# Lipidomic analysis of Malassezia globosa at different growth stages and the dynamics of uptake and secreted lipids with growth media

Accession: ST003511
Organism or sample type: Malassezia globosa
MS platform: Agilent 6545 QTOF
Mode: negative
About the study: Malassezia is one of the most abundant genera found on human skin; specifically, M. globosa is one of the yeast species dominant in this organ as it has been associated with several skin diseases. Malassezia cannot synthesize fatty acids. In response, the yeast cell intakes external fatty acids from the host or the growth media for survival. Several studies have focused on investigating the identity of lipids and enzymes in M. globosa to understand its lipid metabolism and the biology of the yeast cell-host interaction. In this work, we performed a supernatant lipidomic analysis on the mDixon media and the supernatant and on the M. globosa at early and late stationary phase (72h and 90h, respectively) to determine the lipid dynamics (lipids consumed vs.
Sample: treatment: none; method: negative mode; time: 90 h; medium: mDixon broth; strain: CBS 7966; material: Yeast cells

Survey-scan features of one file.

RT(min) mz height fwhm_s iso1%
16.94 247.025 1.4e3 4 -
16.95 232.013 1.9e3 7 -
16.96 473.312 1.6e3 3 -
16.96 443.322 8.8e2 3 -
16.97 415.319 1.0e3 3 -
16.97 154.984 1.1e3 4 -
16.97 201.056 1.0e3 7 -
16.99 233.030 8.7e2 14 -
16.99 275.020 9.0e2 4 -
17.01 517.321 1.8e3 27 -
17.01 175.874 1.2e3 3 -
17.01 218.015 1.0e3 3 -
17.01 561.328 1.0e3 14 -
17.02 170.833 1.2e3 9 -
17.03 177.001 1.5e3 13 -
17.03 255.234 1.2e3 2 -
17.03 159.021 1.1e3 7 -
17.03 1182.299 9.8e2 4 66
17.04 490.318 1.3e3 7 -
17.04 452.296 9.4e2 11 -
17.04 161.011 9.0e2 7 -
17.04 112.007 1.3e3 6 -
17.04 223.028 1.1e3 11 -
17.05 220.026 1.0e3 6 -
17.05 128.998 1.4e3 5 -
17.05 218.053 9.1e2 11 -
17.06 425.258 8.7e2 2 -
17.07 461.329 1.2e3 6 -
17.07 218.031 1.6e3 5 -
17.07 234.026 1.5e3 3 -
17.10 247.025 1.4e3 5 -
17.10 505.319 9.2e2 48 -
17.10 118.996 8.8e2 8 -
17.10 221.024 1.2e3 7 -
17.11 527.449 8.8e2 8 -
17.12 160.009 1.0e3 8 -
17.13 429.304 1.6e3 55 -
17.14 461.331 1.1e3 13 -
17.15 218.928 2.0e3 8 -
17.15 173.009 9.6e2 15 -
